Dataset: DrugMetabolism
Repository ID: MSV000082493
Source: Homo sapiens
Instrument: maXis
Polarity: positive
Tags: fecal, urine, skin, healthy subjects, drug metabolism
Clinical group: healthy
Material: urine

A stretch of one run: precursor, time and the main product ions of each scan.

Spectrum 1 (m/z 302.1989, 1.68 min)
302.198;100
203.053;11
300.127;11
119.050;8
123.077;8
120.963;8
81.063;6
124.079;6
140.028;6
283.997;6
141.089;5
225.119;5
242.985;5
283.141;5

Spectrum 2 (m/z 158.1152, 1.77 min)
158.115;100
140.105;49
124.997;11
106.989;9
85.027;9
114.025;9
128.945;8
140.996;8
138.863;7

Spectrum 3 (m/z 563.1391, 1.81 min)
293.064;100
199.018;42
294.061;13
295.069;8
243.036;5
290.051;3
387.895;3
195.079;3
196.014;3
309.992;3
512.951;3
173.004;2
322.995;2
396.968;2

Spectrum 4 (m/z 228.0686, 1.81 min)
228.067;100
198.074;12
150.056;10
181.072;7
152.039;4
199.078;4
180.069;4
166.043;3
154.020;3
186.959;2
209.122;2
211.097;2
163.064;2
151.033;2

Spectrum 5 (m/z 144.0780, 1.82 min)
144.079;100
84.954;7
115.053;6
83.015;5
131.960;5
134.964;4

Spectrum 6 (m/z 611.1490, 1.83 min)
611.147;100
283.130;75
490.128;40
268.109;27
284.138;14
444.144;12
269.111;9
459.160;7
491.133;7
314.097;6
282.122;5
315.099;5
435.117;5
446.140;4

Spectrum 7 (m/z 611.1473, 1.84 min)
611.147;100
283.132;72
490.128;42
444.141;16
284.135;16
268.107;15
491.129;13
445.145;8
314.095;7
135.052;5
269.111;3
435.111;3
492.123;3
149.082;3

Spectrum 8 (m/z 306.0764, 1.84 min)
283.132;100
268.106;90
135.051;44
85.024;26
159.027;26
113.018;23
282.124;19
149.081;18
131.032;15
284.134;15
304.176;13
252.111;12
269.114;12
141.018;10

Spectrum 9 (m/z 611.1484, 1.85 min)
611.148;100
283.131;64
490.130;39
268.109;16
444.138;14
284.136;9
491.131;9
314.096;8
459.165;8
445.145;5
135.052;4
282.126;4
269.112;4
435.121;3

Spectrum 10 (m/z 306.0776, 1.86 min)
283.132;100
268.108;78
135.053;44
159.027;34
85.023;29
113.019;28
304.176;27
149.082;17
131.032;17
136.072;16
148.060;16
284.136;15
269.108;15
282.125;9

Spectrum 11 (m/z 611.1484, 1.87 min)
611.147;100
283.131;60
490.129;35
444.141;15
491.131;11
284.133;11
135.053;8
314.094;6
268.103;6
445.142;4
459.161;4
435.122;3
269.113;3
254.128;2

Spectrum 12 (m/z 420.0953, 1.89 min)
181.071;100
244.064;74
357.107;23
245.065;16
420.093;13
359.223;10
285.091;9
152.073;9
226.095;9
300.048;9
163.070;9
287.036;9
341.102;9
208.098;8

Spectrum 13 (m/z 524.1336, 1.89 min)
214.054;100
167.090;27
524.137;26
184.096;11
215.060;11
311.089;8
337.108;6
196.039;6
216.046;5
165.007;4
303.094;4
506.199;3
166.083;3
346.083;3

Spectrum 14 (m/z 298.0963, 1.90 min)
136.058;100
298.099;51
296.129;9
272.062;8
160.951;7
280.990;7
127.049;7
208.037;7
148.056;6
166.918;6
97.023;6
228.042;5
257.148;5
281.146;5

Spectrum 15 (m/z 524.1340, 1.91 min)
214.052;100
524.132;27
167.093;22
215.055;15
152.070;13
196.039;10
311.089;8
522.489;6
165.006;5
184.092;4
216.049;3
136.075;3
166.007;3
330.094;3

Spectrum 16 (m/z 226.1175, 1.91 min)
226.117;100
208.104;27
151.036;22
197.131;12
209.123;11
163.105;10
141.045;10
125.062;9
166.084;9
186.093;8
202.050;8
163.157;7
140.039;7
180.109;6

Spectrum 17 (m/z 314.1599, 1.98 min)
314.163;100
149.057;56
255.088;17
209.081;16
135.041;9
153.052;6
85.021;6
140.066;5
132.099;5
312.151;4
169.121;4
204.077;4
240.137;4
195.033;4

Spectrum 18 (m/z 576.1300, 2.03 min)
415.082;100
397.071;33
254.034;19
416.084;18
236.021;9
210.042;8
398.072;7
327.098;5
192.032;5
180.067;5
345.112;5
417.087;4
218.014;4
228.053;4

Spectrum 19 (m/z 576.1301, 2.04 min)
415.082;100
397.073;28
416.086;19
254.033;17
192.032;8
174.022;6
236.024;6
180.061;5
383.086;5
398.078;5
210.040;4
371.102;4
353.085;4
327.106;3

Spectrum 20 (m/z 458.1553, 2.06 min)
458.156;100
282.124;80
283.127;15
267.102;5
415.094;4
284.116;3
292.075;2
202.047;2
395.329;2
414.184;2
409.652;2
281.167;2
353.154;2
254.031;2

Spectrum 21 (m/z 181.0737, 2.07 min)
105.029;100
181.070;29
106.032;13

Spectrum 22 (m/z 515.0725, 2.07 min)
435.117;100
282.124;44
283.130;40
436.118;24
268.107;19
314.097;18
394.052;13
363.088;12
437.108;11
348.066;10
337.102;10
515.075;8
284.137;7
335.099;5

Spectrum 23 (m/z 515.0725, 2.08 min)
435.117;100
282.124;37
283.130;29
436.118;25
394.056;12
314.097;12
268.110;10
437.115;9
363.085;9
337.104;8
348.063;8
284.134;7
515.075;6
335.096;6

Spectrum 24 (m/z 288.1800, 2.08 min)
288.183;100
85.060;11
229.105;7
230.112;4
269.148;4
273.120;4
188.084;3
284.137;2
113.090;2
144.109;2
147.079;2
210.054;2
243.067;2
270.098;2

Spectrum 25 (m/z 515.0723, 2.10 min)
435.115;100
283.129;38
282.124;31
436.120;26
363.088;16
348.062;14
394.054;14
515.073;12
268.104;10
437.108;10
314.096;8
135.054;6
337.100;6
438.108;6

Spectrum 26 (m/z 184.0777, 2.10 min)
184.079;100
110.067;20
136.072;18
86.092;10
137.081;9
139.032;6
140.041;6
132.099;5
159.963;5
147.081;4
115.980;4
138.050;3
137.054;3
141.958;2

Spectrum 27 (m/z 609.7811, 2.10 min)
609.781;100
601.266;14
601.784;12
552.247;10
117.014;9
309.170;9
454.251;9
328.163;9
169.058;9
206.979;8
468.066;8
571.251;8
600.774;8
331.099;8

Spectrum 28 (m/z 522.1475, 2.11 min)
298.118;100
522.148;96
344.108;67
313.141;47
299.126;31
345.109;15
300.134;9
282.126;7
252.111;6
270.119;5
267.134;4
312.130;4
344.067;4
338.120;4

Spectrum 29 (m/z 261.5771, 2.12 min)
76.034;100
184.077;58
177.032;37
149.071;23
116.011;22
207.098;21
198.063;20
136.073;19
126.055;19
133.046;18
227.084;18
163.027;17
76.018;17
101.066;15

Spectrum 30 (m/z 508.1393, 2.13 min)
508.139;100
332.107;43
198.057;20
333.107;13
199.059;4
299.126;3
167.094;3
334.115;3
311.088;2
135.054;2
138.088;1
337.103;1
166.086;1
300.128;1

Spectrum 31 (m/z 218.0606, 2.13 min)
165.012;100
158.051;66
150.089;59
152.991;59
120.007;49
136.056;43
120.078;42
122.023;41
150.068;41
134.054;31
135.055;31
180.042;29
168.103;25
121.103;24

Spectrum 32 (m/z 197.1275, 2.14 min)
197.126;100
179.025;21
169.130;7
91.050;4
185.020;3
144.105;3
162.114;2
178.091;2
152.066;2
134.054;2
136.965;2
180.028;2
141.140;2
181.082;2

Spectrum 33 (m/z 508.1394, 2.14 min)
508.138;100
332.108;55
198.060;17
333.105;15
337.106;9
342.149;9
334.102;8
213.113;6
506.106;6
505.182;6
299.124;6
330.155;5
372.054;5
475.155;5

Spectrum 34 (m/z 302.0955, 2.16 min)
302.096;100
168.046;36
269.114;13
135.051;10
137.079;7
136.071;6
169.049;3
154.085;3
270.119;2
141.089;2
300.118;2
139.071;1
167.021;1
300.182;1

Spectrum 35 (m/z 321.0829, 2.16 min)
122.024;100
159.026;89
298.119;73
113.018;71
313.139;49
284.099;32
299.122;28
120.008;25
141.015;23
85.020;18
103.034;17
245.096;16
131.031;15
124.025;13

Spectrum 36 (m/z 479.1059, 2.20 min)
479.107;100
327.121;85
358.086;84
312.098;44
268.108;26
285.111;22
328.124;17
296.102;15
359.087;10
309.113;8
253.123;6
286.116;6
238.097;5
329.125;5

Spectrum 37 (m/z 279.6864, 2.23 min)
183.147;100
206.154;95
266.194;29
197.148;21
242.166;19
184.157;17
250.150;14
260.141;14
221.128;13
207.046;13
84.955;12
213.924;12
148.069;10
240.164;10

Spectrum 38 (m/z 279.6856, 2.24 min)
206.149;100
120.080;66
184.158;44
195.151;41
183.146;34
241.027;26
95.080;25
140.079;24
176.070;24
245.075;24
98.029;22
121.989;22
212.062;22
245.054;22

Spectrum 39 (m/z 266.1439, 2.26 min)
130.047;100
85.023;90
207.064;72
208.064;26
247.093;13
136.067;12
84.040;12
86.025;11
147.074;10
248.093;9
129.062;8
164.035;8
105.028;8
91.052;7

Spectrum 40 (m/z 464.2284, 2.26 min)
298.119;100
313.142;48
299.124;26
344.107;23
464.228;20
314.145;10
288.196;7
345.108;4
252.113;3
300.127;3
282.124;3
280.107;3
267.136;2

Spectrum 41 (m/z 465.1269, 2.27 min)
465.126;100
298.119;61
313.143;41
344.106;23
299.124;18
314.145;8
345.110;5
288.197;2
252.114;2
300.127;2
282.123;2
312.136;2
267.136;1
346.106;1

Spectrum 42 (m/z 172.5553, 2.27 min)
138.089;100
106.064;80
152.012;77
139.075;69
133.060;58
151.046;57
151.077;57
156.061;45
161.085;42
113.057;40
134.044;38
166.080;35
165.043;34
132.001;32

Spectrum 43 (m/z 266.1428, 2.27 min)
266.139;100
130.047;41
207.063;32
85.024;27
208.071;11
147.076;7
248.096;5
129.064;4
130.090;4
136.074;4
107.044;3
131.052;3
144.102;3
219.106;3

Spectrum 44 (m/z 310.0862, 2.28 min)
181.042;100
130.047;22
310.086;18
182.045;11
183.038;4
88.034;4
131.051;2

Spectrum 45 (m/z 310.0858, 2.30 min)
181.041;100
130.047;23
310.086;15
182.045;9
88.034;2
131.050;2

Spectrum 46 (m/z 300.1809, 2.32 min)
300.183;100
298.116;22
256.108;14
97.060;12
215.082;10
284.096;9
130.061;8
223.099;8
172.044;7
232.117;6
283.094;5
285.105;5
130.086;5
133.082;5

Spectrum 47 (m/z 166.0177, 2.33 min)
166.018;100
152.068;35
136.073;8
150.038;5
134.045;3
121.086;2
153.073;2
137.011;2
107.049;1
111.079;1
140.066;1
124.072;1
138.024;1
135.040;1

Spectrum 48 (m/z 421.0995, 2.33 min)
269.114;100
421.099;57
300.079;37
270.119;20
252.118;16
254.093;7
302.083;6
301.082;5
245.113;5
392.091;4
181.120;4
337.085;4
352.192;3
367.141;3

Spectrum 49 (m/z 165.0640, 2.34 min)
165.063;100
152.068;46
150.043;10
136.070;10
137.063;5
134.044;5
151.048;3
125.980;3
155.060;3
121.084;2
137.019;2
124.086;2
135.065;2

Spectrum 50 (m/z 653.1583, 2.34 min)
653.155;100
337.106;52
283.130;46
444.141;20
268.115;11
284.137;11
299.115;9
182.069;7
651.195;7
651.133;7
326.101;6
547.839;6
338.128;6
474.163;6

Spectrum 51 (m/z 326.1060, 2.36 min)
298.118;100
313.141;34
210.012;28
299.122;28
309.087;20
130.049;18
183.111;13
146.064;12
145.059;12
314.146;12
252.079;10
243.044;9
152.069;8
106.983;8

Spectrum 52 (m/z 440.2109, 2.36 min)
249.098;100
440.212;94
203.053;78
185.044;64
203.092;51
122.024;46
255.172;41
157.047;41
301.111;22
301.179;22
138.999;20
256.186;19
351.162;18
157.007;14

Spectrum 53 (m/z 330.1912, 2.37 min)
330.190;100
151.074;19
149.057;12
328.125;11
253.107;9
154.086;8
123.076;7
144.099;5
169.084;4
150.062;2
150.088;2
85.022;2
198.053;2
299.127;2

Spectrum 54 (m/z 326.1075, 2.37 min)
326.112;100
298.120;27
280.093;16
191.080;10
257.119;10
152.033;9
155.120;9
313.143;8
252.078;8
152.069;7
267.098;7
144.105;7
309.129;7
157.046;6

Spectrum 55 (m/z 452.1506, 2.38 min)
452.150;100
300.166;65
285.142;32
331.131;21
152.087;14
301.169;10
299.160;6
286.145;6
165.096;5
332.135;5
149.081;3
302.147;2
257.146;2
269.147;2

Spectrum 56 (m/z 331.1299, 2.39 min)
331.130;100
314.095;58
149.058;51
154.082;17
151.071;14
253.107;9
123.077;9
283.122;8
180.034;7
169.083;7
298.147;7
329.130;6
315.095;6
258.131;6

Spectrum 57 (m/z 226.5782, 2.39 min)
166.067;100
182.045;25
150.089;25
120.008;11
152.086;11
122.021;11
152.989;11
123.031;10
120.077;9
168.099;7
104.997;4
136.067;4
183.049;4
165.096;4

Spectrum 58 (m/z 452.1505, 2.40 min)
452.152;100
300.167;89
285.143;38
331.130;22
301.169;19
152.088;17
286.144;10
165.096;8
299.157;7
149.082;5
302.168;5
271.170;4
332.128;4
257.145;2

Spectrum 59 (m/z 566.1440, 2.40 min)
256.064;100
166.085;29
566.138;26
209.103;25
257.066;21
226.108;16
238.051;11
311.091;10
556.194;8
165.014;7
196.042;7
178.031;5
135.049;5
542.185;4

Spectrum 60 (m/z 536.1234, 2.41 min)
536.124;100
342.081;45
343.065;29
344.081;15
360.092;12
315.069;8
519.102;7
345.069;5
362.084;5
361.094;5
521.098;4
520.096;4
297.062;4
298.065;3

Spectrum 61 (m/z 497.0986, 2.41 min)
298.120;100
497.097;85
313.140;47
299.124;31
345.112;21
344.108;18
312.135;17
293.024;9
346.113;9
314.138;9
300.134;8
330.091;7
317.038;5
229.063;5

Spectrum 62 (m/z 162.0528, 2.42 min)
162.053;100
118.060;20
144.045;11
119.064;9
116.050;8
155.057;7
118.128;5
92.045;3
125.011;3
117.049;3

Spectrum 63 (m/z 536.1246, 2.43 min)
536.123;100
342.080;75
271.032;50
344.071;27
343.063;23
360.093;22
315.072;17
269.138;15
267.120;13
361.096;13
283.130;10
519.093;9
495.291;8
345.071;7

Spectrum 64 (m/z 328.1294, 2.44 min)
328.129;100
300.136;14
326.115;7
326.201;5
313.110;4
284.099;3
312.098;2
282.086;2
293.133;2
275.131;2
301.128;2
286.109;2
298.083;2
285.112;2

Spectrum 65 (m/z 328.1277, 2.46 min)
328.128;100
326.115;13
326.201;9
312.095;6
300.131;6
284.101;5
311.143;5
326.146;4
252.074;4
267.115;4
165.090;3
301.142;3
313.111;3
251.128;3

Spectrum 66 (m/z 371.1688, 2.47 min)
176.069;100
371.168;53
130.062;50
195.133;43
292.156;35
217.029;24
177.072;20
198.042;9
268.050;8
196.134;7
293.164;7
137.132;7
179.079;6
359.013;6

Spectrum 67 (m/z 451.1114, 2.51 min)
451.113;100
281.115;75
299.127;54
330.089;39
433.103;24
282.122;15
280.107;15
312.079;13
273.165;12
164.077;10
449.202;10
266.091;10
300.127;8
313.081;8

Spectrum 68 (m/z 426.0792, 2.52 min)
346.123;100
426.081;82
182.061;46
347.127;20
165.060;11
348.118;10
213.151;6
151.096;6
150.084;5
253.142;5
183.066;5
313.138;5
213.108;5
150.043;4

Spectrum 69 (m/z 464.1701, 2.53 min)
464.168;100
433.117;12
147.888;7
331.128;6
434.132;5
261.208;5
285.125;5
319.081;5
290.135;4
403.131;4
433.167;4
282.093;4
191.104;4
244.176;4

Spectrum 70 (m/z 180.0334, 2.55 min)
180.034;100
165.009;26
150.052;11
163.061;10
168.063;7
139.059;6
122.056;6
107.070;4
166.048;4
137.014;3
151.056;1
136.069;1
137.077;1
152.059;1

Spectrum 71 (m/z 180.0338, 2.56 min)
180.034;100
165.011;20
150.052;14
163.060;11
168.062;8
139.062;4
122.057;4
166.014;3
107.070;3
166.047;2
137.008;2
137.081;2
151.057;2
120.096;1

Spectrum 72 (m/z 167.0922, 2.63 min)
152.069;100
167.092;31
136.072;21
121.085;8
153.073;5
137.075;2

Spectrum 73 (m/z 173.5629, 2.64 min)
152.068;100
167.092;72
165.010;49
136.073;21
121.085;7
153.072;7
168.096;5
137.013;5
150.053;5
168.063;4
166.013;3
137.077;2

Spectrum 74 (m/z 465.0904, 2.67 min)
465.090;100
313.106;48
344.070;45
295.097;32
326.059;21
462.232;17
282.087;9
286.201;9
314.109;8
296.099;7
463.235;7
215.104;6
266.093;6
345.078;6

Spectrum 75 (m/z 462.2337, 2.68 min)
313.106;100
462.236;87
295.095;79
344.068;70
326.059;49
282.089;28
286.200;27
266.093;17
296.097;15
227.124;10
444.224;10
345.071;9
299.090;8
314.112;6

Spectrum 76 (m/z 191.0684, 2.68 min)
191.070;100
131.088;12
158.080;10
119.040;9
163.063;9
123.073;9
79.049;8
97.058;8
91.063;7
122.064;7
83.015;7
147.113;6
169.060;6
166.978;6

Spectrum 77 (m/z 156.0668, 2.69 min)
156.067;100
116.053;2
130.067;1
138.073;1
117.055;1
128.054;1
110.063;1
147.045;1
153.066;1

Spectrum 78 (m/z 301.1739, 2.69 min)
301.173;100
299.158;37
284.136;13
286.148;10
271.124;8
243.130;6
269.113;6
270.117;4
266.093;3
269.150;3
285.136;3
269.076;2
154.158;2
148.061;2

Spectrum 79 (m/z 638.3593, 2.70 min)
638.360;100
232.091;14
331.161;14
214.082;12
313.149;12
543.327;11
145.057;10
633.023;8
632.683;7
628.828;7
632.027;7
632.354;6
590.337;6
486.302;5

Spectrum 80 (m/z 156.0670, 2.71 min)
156.067;100
113.962;2
140.034;2
114.063;1
137.096;1

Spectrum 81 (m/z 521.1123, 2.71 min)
521.112;100
345.079;35
347.079;11
346.079;10
518.114;8
327.070;4
519.119;4
298.121;3
313.146;3
342.081;3
344.077;3
328.070;2
299.121;2
348.080;1

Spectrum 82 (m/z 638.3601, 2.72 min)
638.359;100
232.091;27
331.162;23
543.330;22
486.312;20
313.148;18
214.080;15
159.111;14
303.162;14
632.022;13
487.306;13
632.702;13
596.253;12
632.359;12

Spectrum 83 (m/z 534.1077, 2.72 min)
534.106;100
340.064;36
358.077;24
342.074;15
342.058;15
360.087;13
310.071;10
311.058;8
341.058;7
328.071;6
273.063;6
343.059;5
324.070;5
311.127;5

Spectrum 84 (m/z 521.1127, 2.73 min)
521.112;100
345.078;44
347.074;12
313.141;10
346.083;10
298.118;7
518.110;6
324.073;3
519.100;3
344.086;3
299.131;3
342.082;3
326.114;2
327.067;2

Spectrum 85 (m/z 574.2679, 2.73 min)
204.085;100
138.052;17
186.075;15
205.090;11
126.051;11
168.066;9
144.060;5
574.269;4
283.133;3
327.133;3
414.090;3
127.056;2
139.056;2
326.111;2

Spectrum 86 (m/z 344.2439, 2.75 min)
344.245;100
342.228;27
183.109;12
298.118;11
227.175;11
198.054;10
149.069;8
163.068;8
199.177;7
155.104;6
181.131;6
296.197;6
227.144;6
245.097;6

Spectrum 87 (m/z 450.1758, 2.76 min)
274.146;100
450.179;83
448.201;52
221.153;20
272.162;20
298.120;19
275.144;17
313.138;16
203.065;15
278.175;11
137.056;10
273.165;10
274.177;8
275.099;8

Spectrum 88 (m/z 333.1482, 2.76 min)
149.057;100
333.146;31
182.060;17
255.157;13
94.027;12
151.071;12
272.088;10
331.193;9
150.062;8
152.087;7
251.109;7
97.060;7
150.082;7
273.122;6

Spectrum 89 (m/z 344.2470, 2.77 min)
344.242;100
123.115;12
199.179;12
227.175;10
267.158;9
198.060;8
85.025;7
135.110;6
184.115;6
342.090;6
342.225;5
183.118;5
328.080;5
183.136;5

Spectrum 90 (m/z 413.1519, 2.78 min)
283.125;100
274.121;81
239.118;50
122.023;36
260.122;28
253.112;27
269.129;26
232.110;13
246.119;12
210.093;12
280.084;11
284.128;11
123.029;8
333.129;8

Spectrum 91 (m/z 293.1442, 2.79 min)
293.146;100
197.080;17
203.068;17
169.053;5
204.073;3
198.079;3
261.110;3
248.123;3
276.122;3
152.033;2
151.045;1
188.054;1
173.096;1
238.108;1
